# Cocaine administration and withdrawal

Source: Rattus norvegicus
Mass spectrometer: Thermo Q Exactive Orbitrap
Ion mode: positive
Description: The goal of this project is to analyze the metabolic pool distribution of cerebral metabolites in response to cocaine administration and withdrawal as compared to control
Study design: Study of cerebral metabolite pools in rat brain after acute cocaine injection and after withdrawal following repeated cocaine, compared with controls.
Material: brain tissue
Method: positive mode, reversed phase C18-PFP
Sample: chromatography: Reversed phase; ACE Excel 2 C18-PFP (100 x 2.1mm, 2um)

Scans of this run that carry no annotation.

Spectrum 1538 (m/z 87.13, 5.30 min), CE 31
peak_mz  intensity
55.09  999
69.11  563
57.24  96
87.19  25

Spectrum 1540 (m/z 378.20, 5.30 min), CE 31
peak_mz  intensity
360.97  999
289.05  335
144.92  307
216.80  181
360.34  109
288.30  45
215.88  32

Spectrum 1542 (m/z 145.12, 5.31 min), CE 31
peak_mz  intensity
85.12  999
127.04  512
86.10  64
103.09  51
99.16  27

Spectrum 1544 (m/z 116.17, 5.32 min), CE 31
peak_mz  intensity
70.08  999
84.09  37

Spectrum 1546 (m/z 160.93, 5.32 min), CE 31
peak_mz  intensity
129.03  999
128.18  112
143.11  110
117.08  60
133.12  49
142.07  45
118.10  45
119.10  29
114.10  28
132.18  27
115.06  27

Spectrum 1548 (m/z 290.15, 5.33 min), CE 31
peak_mz  intensity
273.06  999
272.33  230
271.14  137
257.00  88
261.08  49
243.13  48
232.79  41
255.14  37
214.94  36
220.94  36
247.13  33
229.00  30
259.13  29
245.09  28
231.15  28
213.19  27
280.86  25
258.08  24
263.02  24
244.15  22
290.32  20
227.11  20

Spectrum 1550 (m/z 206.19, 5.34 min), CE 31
peak_mz  intensity
191.16  999

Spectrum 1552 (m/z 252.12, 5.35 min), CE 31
peak_mz  intensity
222.98  999
233.10  95
224.05  78
234.15  59
207.06  59
208.98  46
225.09  43
177.04  33
204.98  30
220.13  30
206.06  23
219.12  22
179.20  22
191.13  22
195.12  22
235.15  21

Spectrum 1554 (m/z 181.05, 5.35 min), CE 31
peak_mz  intensity
134.15  999
133.14  652
135.12  206
163.06  133
149.07  78
116.10  63
162.04  54
132.10  40
160.96  26

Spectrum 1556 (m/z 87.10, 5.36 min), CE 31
peak_mz  intensity
55.17  999
69.12  589
57.04  98

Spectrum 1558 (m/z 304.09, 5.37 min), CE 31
peak_mz  intensity
285.18  999
271.01  959
287.16  627
286.36  581
257.13  424
272.12  351
229.02  340
273.10  287
275.15  262
259.10  239
261.18  219
175.12  216
247.17  201
218.20  200
217.28  188
295.86  183
294.20  182
304.20  180
276.97  175
245.19  175
219.23  168
243.26  159

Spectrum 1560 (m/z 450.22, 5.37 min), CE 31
peak_mz  intensity
432.93  999
288.87  388
145.03  167
216.65  134
361.15  58
360.45  29
144.32  26
